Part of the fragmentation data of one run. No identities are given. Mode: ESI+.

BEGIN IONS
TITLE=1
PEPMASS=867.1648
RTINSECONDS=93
202.0180 3
208.0637 3
220.0279 4
238.0417 3
246.0107 9
256.0536 4
264.0192 20
282.0295 39
283.0323 7
300.0398 7
453.0611 100
454.0656 17
455.0660 4
471.0715 32
472.0758 6
473.0791 3
660.1140 32
661.1168 13
662.1246 3
698.0579 3
END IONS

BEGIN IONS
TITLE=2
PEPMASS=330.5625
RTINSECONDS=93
134.0617 3
144.0451 4
149.0603 4
162.0561 100
163.0580 11
190.0510 23
191.0515 3
192.0346 4
202.0198 6
208.0293 3
208.0616 32
209.0383 4
209.0660 5
210.0458 6
220.0292 9
236.0407 7
238.0385 13
239.0374 3
246.0071 2
254.0344 10
256.0507 18
257.0505 2
264.0196 16
282.0291 52
283.0329 9
300.0387 8
301.0232 2
END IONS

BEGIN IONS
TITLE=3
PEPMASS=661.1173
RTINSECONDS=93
162.0562 11
163.0628 4
174.0213 2
184.0117 4
190.0482 2
192.0292 3
202.0186 10
208.0620 20
210.0435 3
220.0299 5
228.0536 2
238.0365 6
246.0090 11
252.0246 3
254.0368 3
256.0485 8
263.9866 2
264.0215 18
265.0287 2
273.0258 14
282.0295 60
283.0352 7
300.0391 13
359.0372 2
446.0726 3
452.9889 3
453.0612 100
453.5567 6
454.0641 29
455.0687 8
457.0716 6
471.0714 29
472.0725 9
494.0985 3
509.0154 3
527.0204 2
END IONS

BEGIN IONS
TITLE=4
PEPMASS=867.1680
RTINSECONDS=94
220.0296 4
238.0388 4
246.0089 7
264.0203 17
282.0301 38
283.0338 4
300.0414 4
453.0619 100
454.0645 20
455.0642 3
471.0725 38
472.0739 8
660.1147 34
661.1176 17
662.1208 5
698.0673 3
END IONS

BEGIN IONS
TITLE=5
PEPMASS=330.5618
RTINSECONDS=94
116.0523 5
148.0412 3
149.0609 6
162.0561 100
163.0602 11
174.0246 4
184.0054 3
190.0517 23
191.0548 4
192.0312 7
202.0179 8
208.0607 30
209.0653 4
210.0458 7
218.0121 2
220.0277 10
228.0560 9
236.0234 7
238.0412 16
246.0092 5
254.0372 6
255.0352 3
256.0496 11
264.0188 17
282.0294 65
283.0322 5
284.0339 3
286.0239 2
300.0414 15
305.0504 3
END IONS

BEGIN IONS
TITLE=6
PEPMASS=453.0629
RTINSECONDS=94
86.1045 4
162.0567 16
174.0287 7
184.0095 4
188.0364 4
192.0332 5
202.0179 6
208.0325 5
208.0558 4
210.0462 13
216.0430 4
220.0284 9
228.0598 8
230.0415 13
236.0224 7
238.0406 17
239.0367 6
241.0253 5
246.0107 35
252.0198 4
254.0365 11
256.0489 22
264.0203 38
264.1864 5
268.1151 4
273.0274 12
276.0238 5
282.0312 100
283.0293 11
300.0383 13
307.0763 4
319.0512 5
365.0705 7
401.9967 4
449.9725 4
453.0617 49
END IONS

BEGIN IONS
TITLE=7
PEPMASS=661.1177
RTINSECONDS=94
162.0549 18
163.0577 2
190.0523 4
192.0341 3
202.0187 6
208.0621 25
210.0429 8
220.0284 5
238.0414 4
246.0057 4
252.0251 3
254.0385 3
256.0516 8
264.0198 28
265.0216 2
273.0255 9
282.0296 60
283.0290 5
300.0404 11
359.0426 5
365.0724 2
393.0642 2
411.0722 3
439.0680 3
452.9478 3
453.0626 100
454.0647 17
455.0642 4
457.0468 2
471.0699 31
472.0756 9
494.0894 2
509.0181 8
513.0313 2
END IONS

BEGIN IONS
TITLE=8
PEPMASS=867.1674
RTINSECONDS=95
202.0217 3
208.0607 5
238.0424 3
246.0096 7
254.0337 2
256.0517 3
264.0195 17
265.0242 3
273.0277 2
282.0296 44
283.0348 4
300.0382 6
453.0616 100
454.0652 20
455.0654 5
471.0720 39
472.0750 10
494.0949 2
660.1129 46
661.1185 17
662.1184 3
END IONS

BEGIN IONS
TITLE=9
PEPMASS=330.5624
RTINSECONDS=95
134.0642 3
144.0437 3
162.0564 100
163.0583 6
164.0613 3
174.0240 2
190.0525 18
192.0352 7
202.0154 5
208.0614 21
209.0617 3
210.0431 8
220.0277 4
228.0533 3
236.0367 5
238.0383 14
246.0085 5
254.0325 8
256.0495 9
257.0506 2
264.0206 12
282.0291 51
283.0334 7
284.0357 2
300.0400 6
301.0405 3
304.0336 2
END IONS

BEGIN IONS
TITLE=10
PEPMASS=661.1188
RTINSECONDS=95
162.0569 14
163.0610 2
190.0511 6
202.0185 10
208.0616 22
210.0468 2
220.0283 9
238.0406 6
246.0085 8
252.0210 3
256.0504 9
257.0524 2
264.0183 19
273.0245 12
282.0295 54
283.0339 7
300.0394 11
352.0891 2
359.0429 5
439.0670 2
446.0703 2
453.0618 100
453.5093 2
454.0631 21
454.5291 2
455.0643 3
457.0540 4
457.0900 3
471.0741 31
472.0779 5
494.0928 2
509.0237 3
END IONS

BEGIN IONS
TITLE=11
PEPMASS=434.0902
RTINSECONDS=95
162.0555 21
190.0494 5
208.0615 14
230.0437 100
231.0458 4
238.0432 2
248.0540 3
264.0145 3
282.0302 14
283.0334 2
331.0638 3
END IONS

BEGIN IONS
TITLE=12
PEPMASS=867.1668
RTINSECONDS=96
208.0627 2
220.0300 2
246.0092 6
256.0513 2
264.0179 17
282.0293 35
283.0326 4
300.0411 5
453.0630 100
454.0650 24
455.0637 4
457.0533 2
471.0711 38
472.0759 11
494.0787 2
660.1151 43
661.1222 14
662.1179 3
END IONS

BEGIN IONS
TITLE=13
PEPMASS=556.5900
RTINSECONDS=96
162.0568 35
163.0679 11
190.0484 9
191.0591 10
192.0340 10
202.0170 16
206.0070 9
208.0613 100
209.0593 10
210.0656 9
220.0257 23
224.0159 9
230.0425 25
230.0705 12
238.0413 17
252.0265 9
256.0590 19
265.0337 11
273.0163 20
274.0294 11
282.0295 32
283.0341 13
286.0261 12
339.0435 10
345.0377 14
350.2505 10
352.0817 9
359.0457 9
360.0513 22
368.0526 19
453.0492 11
463.0190 10
473.2775 9
509.0077 13
510.0356 11
527.0167 10
END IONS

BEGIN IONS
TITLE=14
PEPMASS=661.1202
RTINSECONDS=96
162.0582 15
174.0289 3
190.0482 4
192.0358 5
202.0209 6
208.0621 24
209.0651 6
210.0463 3
220.0303 3
228.0568 3
238.0416 7
246.0025 3
247.0166 2
256.0522 6
264.0189 16
265.0188 3
273.0241 12
282.0297 47
283.0348 5
286.0254 3
300.0391 8
352.0725 2
359.0454 5
360.0442 2
446.0815 3
453.0616 100
453.1239 3
454.0645 21
455.0631 3
456.0576 3
471.0021 2
471.0726 23
472.0789 8
473.0856 3
496.1057 3
509.0184 5
END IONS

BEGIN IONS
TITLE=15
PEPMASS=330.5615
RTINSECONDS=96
116.0510 4
134.0599 4
144.0466 5
162.0555 100
163.0574 7
164.0605 2
174.0240 3
184.0096 4
190.0503 29
192.0336 5
201.9977 2
202.0206 7
208.0261 3
208.0618 33
209.0646 5
210.0457 9
220.0262 4
228.0513 4
236.0280 6
237.0301 3
238.0390 11
246.0067 4
254.0347 7
256.0511 14
264.0175 15
265.0330 3
282.0292 79
283.0326 3
288.0019 2
300.0414 12
END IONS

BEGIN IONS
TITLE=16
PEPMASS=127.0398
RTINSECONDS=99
84.0451 11
84.9603 42
102.9392 5
102.9690 9
120.9846 5
127.0392 100
END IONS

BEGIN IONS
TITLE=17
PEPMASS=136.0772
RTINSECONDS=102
78.9959 4
79.0565 3
95.0604 4
97.9916 4
101.0360 4
105.0202 3
105.0331 3
109.0225 5
122.0321 5
136.0772 100
END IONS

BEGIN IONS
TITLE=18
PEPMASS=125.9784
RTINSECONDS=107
74.9759 6
83.9760 5
84.0456 14
84.9603 100
102.9733 30
END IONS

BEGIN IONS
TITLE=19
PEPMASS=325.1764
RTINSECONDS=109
86.0905 6
101.0593 15
111.1206 6
150.0937 9
158.0632 5
162.0592 7
186.9747 4
198.0856 7
207.1163 25
207.7991 5
214.1084 5
225.0334 4
228.0173 9
234.0712 5
238.1582 8
238.8799 7
240.9253 9
244.0455 6
256.0434 6
258.0471 6
261.1491 7
263.2432 4
265.1267 6
265.2599 5
267.1612 6
267.2744 7
267.2993 12
277.0919 5
290.1325 9
300.0747 5
301.0627 4
304.8587 7
309.2483 5
313.1428 10
323.1936 4
325.1757 100
END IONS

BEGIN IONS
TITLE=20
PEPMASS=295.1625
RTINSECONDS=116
94.0744 7
101.0610 16
125.0298 7
133.0759 10
135.0791 8
136.0654 9
147.1104 7
156.0429 9
164.9243 6
177.1037 8
185.0345 7
195.0201 8
195.1125 24
200.1042 7
203.1175 6
206.0429 6
207.0258 7
220.0271 7
226.1052 7
227.1835 9
230.0117 10
231.1125 7
238.0871 7
239.1532 11
247.9490 7
248.0491 13
250.9415 14
252.1155 7
252.9845 8
256.0199 10
261.2213 8
274.0697 13
275.0739 6
278.9303 7
292.6870 7
295.1651 100
END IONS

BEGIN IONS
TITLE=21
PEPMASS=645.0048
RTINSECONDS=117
98.0659 64
129.0545 44
173.0270 35
213.0123 35
233.0040 40
325.8851 35
337.8534 62
341.8501 42
342.9672 47
353.9576 36
360.0281 38
366.8548 36
373.4583 80
379.0399 35
413.2092 36
415.0944 38
424.2722 51
433.8959 42
449.9234 36
456.0640 36
463.0464 45
492.0540 40
504.3055 42
513.1046 38
537.1323 51
538.8956 42
545.0661 55
549.2953 42
557.1392 65
559.8964 78
574.6854 49
582.6677 35
590.6924 40
620.1019 65
622.0358 35
645.0072 100
END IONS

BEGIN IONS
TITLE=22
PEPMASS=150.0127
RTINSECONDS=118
86.9958 6
118.9732 10
119.0140 7
125.0568 10
132.0033 21
140.9584 6
148.0701 9
150.0155 100
END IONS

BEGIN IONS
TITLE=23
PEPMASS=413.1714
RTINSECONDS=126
84.0783 7
161.0605 22
162.0601 9
169.0719 6
187.0417 36
188.0438 5
189.0123 6
190.0697 6
244.0619 6
251.0710 12
257.0862 6
275.9769 7
279.0690 8
280.0563 5
286.1068 7
288.8907 6
303.1323 9
303.9352 6
312.1042 6
325.0728 15
328.1607 8
332.1570 7
336.0011 9
338.1635 7
343.8141 6
346.9780 6
350.8143 6
350.8574 7
352.4005 6
359.0056 6
383.0644 6
389.8868 5
393.0663 7
396.1505 20
397.1081 7
413.1732 100
END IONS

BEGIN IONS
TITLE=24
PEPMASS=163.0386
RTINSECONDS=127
85.0120 38
93.0591 29
99.0423 49
128.0227 34
139.9821 43
140.9824 51
144.0430 82
146.0575 31
150.0443 38
153.0688 100
158.9955 46
160.0526 31
161.0348 34
161.0747 26
END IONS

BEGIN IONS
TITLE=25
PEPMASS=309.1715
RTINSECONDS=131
118.0522 6
136.0410 11
139.1127 5
146.0603 5
149.8168 4
156.0115 6
166.0824 5
180.1032 5
184.0123 5
185.0964 5
186.0561 8
186.1146 5
193.0574 6
195.1252 5
204.0359 7
209.1265 9
233.0387 4
234.9533 5
240.0285 4
244.0948 5
245.0445 4
245.1257 5
247.0252 4
257.0251 4
262.1871 7
265.0066 8
265.0561 7
274.0799 5
280.0925 5
282.8743 7
287.9181 5
291.1587 6
301.6737 5
307.0357 6
307.1225 7
309.1741 100
END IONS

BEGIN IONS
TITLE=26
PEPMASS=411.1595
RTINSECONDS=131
140.0703 31
158.0405 9
159.0362 8
185.0485 6
187.0414 30
199.0589 9
210.0550 6
222.0655 7
237.0551 6
238.0464 8
240.0765 6
242.0484 11
259.0645 6
266.0331 8
269.0832 16
277.0527 12
277.1118 13
284.1044 8
285.0654 8
295.0266 12
295.0623 45
307.1258 14
313.1353 14
325.1308 19
326.1551 9
343.1440 10
344.1505 12
361.1510 38
363.0076 12
364.2548 6
367.1419 7
382.0905 8
385.9940 7
389.1435 9
394.1374 12
411.1551 100
END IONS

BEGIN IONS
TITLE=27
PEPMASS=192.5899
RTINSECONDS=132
97.9946 5
98.9713 6
113.0590 4
118.0642 7
124.0263 4
127.0469 8
128.0243 6
133.1023 8
134.0768 5
135.0431 13
136.8174 4
137.0937 6
146.0621 100
147.0644 19
150.9397 7
167.0206 6
174.0547 13
174.8983 5
175.0663 4
181.0789 5
190.9992 5
191.0243 5
END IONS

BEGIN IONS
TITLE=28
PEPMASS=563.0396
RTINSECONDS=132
156.0107 5
271.0336 4
271.9966 2
293.0162 100
294.0146 12
295.0123 12
311.0220 6
344.9991 3
END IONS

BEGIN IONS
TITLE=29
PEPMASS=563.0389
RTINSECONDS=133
156.0114 3
271.0397 2
293.0154 100
294.0173 12
295.0098 11
295.1174 3
311.0261 5
END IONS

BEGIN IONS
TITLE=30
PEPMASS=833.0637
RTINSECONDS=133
271.0329 2
293.0147 100
294.0164 12
295.0125 5
311.0239 6
312.0280 2
563.0369 15
564.0365 4
565.0428 4
END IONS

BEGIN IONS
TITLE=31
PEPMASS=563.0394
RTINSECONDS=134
156.0150 17
199.1200 3
199.9589 3
242.9715 3
271.0282 5
289.9895 2
292.9614 2
293.0169 100
293.0814 2
293.1389 3
293.9848 2
294.0156 17
295.0111 8
308.9737 3
311.0220 7
311.1140 3
331.4128 3
334.9974 2
345.0140 5
345.0533 2
361.0793 2
363.0198 9
372.0077 3
441.4809 2
448.0593 2
450.0407 3
454.0845 3
457.9080 3
466.8174 2
479.9305 3
483.4818 3
507.8782 2
519.1144 3
531.7997 3
561.2169 3
561.2933 3
END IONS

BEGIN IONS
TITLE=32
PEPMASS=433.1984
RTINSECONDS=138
89.1072 17
102.8591 7
123.0453 19
163.0603 8
165.0740 11
183.0829 9
194.0569 10
204.0616 8
205.0518 15
213.0763 7
215.1280 8
221.1419 8
226.0434 10
230.0873 7
234.0142 12
238.0417 9
251.1416 7
255.0727 14
273.0872 7
281.0884 12
283.9784 8
299.0839 12
300.1329 9
308.1431 10
315.0911 7
317.1049 11
326.0527 7
336.9372 7
338.0850 7
409.1564 10
415.1720 16
416.1798 10
430.0313 7
431.1778 14
431.2096 8
433.1968 100
END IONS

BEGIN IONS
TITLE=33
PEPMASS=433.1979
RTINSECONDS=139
89.1072 8
151.0796 8
171.0845 8
174.9049 7
175.1055 7
187.0685 7
191.0729 8
192.0973 8
213.1224 12
221.0669 7
225.0094 8
238.0350 8
242.0682 9
253.0922 9
260.1837 8
269.9364 7
270.1344 7
297.9798 8
299.0861 23
311.1114 7
315.0869 7
317.1118 10
319.0245 7
326.2125 31
332.9468 8
351.4329 10
353.2705 10
373.0079 11
377.9815 8
389.4004 8
416.1620 12
416.1903 10
417.1776 19
418.0963 7
431.1841 14
433.1988 100
END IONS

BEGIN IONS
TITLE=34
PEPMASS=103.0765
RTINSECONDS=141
75.0430 50
79.0192 10
80.0157 5
83.0491 10
88.0240 8
97.0285 19
103.0764 100
END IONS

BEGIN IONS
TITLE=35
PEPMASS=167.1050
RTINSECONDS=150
84.9594 100
93.0226 10
102.9703 21
120.9811 12
125.0838 7
125.9835 17
127.0114 7
128.9994 8
142.9647 6
143.9938 23
146.0230 7
148.0880 6
150.0195 7
151.0077 5
162.0147 18
164.0115 7
167.1068 50
END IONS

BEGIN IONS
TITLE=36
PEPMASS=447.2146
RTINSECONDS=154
149.0585 10
165.0683 12
193.0691 15
203.0759 9
210.9965 9
256.0323 9
267.0981 12
271.1007 25
275.1245 10
280.7682 11
295.0704 9
296.0999 10
297.0777 48
313.1062 10
314.0815 13
315.0972 10
316.0373 9
335.1336 9
336.2770 9
340.8988 9
356.9875 9
357.0974 30
358.1098 12
362.9972 9
363.7923 10
374.9471 9
382.0137 10
386.9655 9
400.7276 12
403.9309 9
413.0866 12
415.3944 11
428.1663 30
429.0872 10
445.1974 100
447.2173 35
END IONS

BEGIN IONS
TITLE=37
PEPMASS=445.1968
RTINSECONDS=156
89.1068 4
123.0386 3
163.0395 6
175.0756 3
177.0073 3
181.0521 10
186.0656 2
197.0988 3
199.7816 2
208.0533 3
221.0788 2
223.0630 5
226.0689 2
237.0527 2
248.0199 3
250.8931 2
251.0634 3
254.1425 3
270.1045 3
271.0912 4
297.0758 19
298.0825 11
311.0937 3
313.1142 7
314.0761 13
331.1223 6
357.0985 48
358.0979 8
359.1124 3
363.9838 3
375.1053 3
381.1348 4
428.1859 8
429.1799 3
442.2628 3
445.1978 100
END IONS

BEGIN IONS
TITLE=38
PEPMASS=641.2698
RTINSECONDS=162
115.0874 36
122.0629 42
129.1049 51
148.0758 33
149.0597 100
210.1645 46
250.1320 92
251.1429 72
270.9568 46
275.1783 38
321.9460 50
352.2655 36
359.1608 42
373.1291 94
384.0733 42
385.2087 43
399.6600 53
403.1507 36
404.0700 40
472.0789 40
472.1597 35
487.5402 44
488.1969 42
489.1223 35
492.7629 53
495.1775 44
515.6050 42
520.3483 42
522.8577 50
542.1455 64
573.7664 51
582.2520 39
597.4467 42
617.2600 36
639.2010 35
641.2642 64
END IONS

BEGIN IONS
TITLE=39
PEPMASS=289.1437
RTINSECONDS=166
84.9606 8
98.0965 8
109.1010 7
113.0606 12
121.0665 8
121.1134 12
129.0721 7
130.0577 9
144.0606 6
147.0364 11
161.0972 7
161.8945 8
179.0206 8
189.1289 9
195.0229 17
198.9949 9
201.0067 12
202.0656 8
202.1588 9
203.1460 9
209.0647 8
223.9688 7
228.0188 10
229.1562 17
231.0361 8
231.1242 9
235.1261 9
237.9201 7
246.1441 10
249.1538 8
253.1900 11
265.1038 12
273.1048 7
286.0753 17
287.1601 8
289.1412 100
END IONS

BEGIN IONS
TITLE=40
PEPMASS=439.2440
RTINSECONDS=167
114.0531 5
123.0673 4
131.0018 6
143.0917 4
146.1665 8
147.0448 100
148.0471 14
167.0675 5
175.0760 5
203.1234 6
204.1017 25
218.1207 7
221.1295 14
241.0442 5
253.0777 5
256.0555 5
262.0611 5
265.0090 7
265.8103 8
274.1953 11
275.1775 20
292.1412 5
292.2041 50
293.2012 8
302.1480 5
302.9830 6
309.1157 4
335.1116 6
337.1647 5
337.2089 8
357.2176 7
368.1620 6
383.3914 6
390.0018 6
395.1506 6
439.2482 32
END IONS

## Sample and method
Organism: Homo sapiens
Instrument: impact
Time: day 18
Method: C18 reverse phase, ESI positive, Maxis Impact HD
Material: feces
Extract: ethanol-water (9:1)
Clinical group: healthy
Project: Malawi Legume Study
Keywords: Stool, metabolomics
Repository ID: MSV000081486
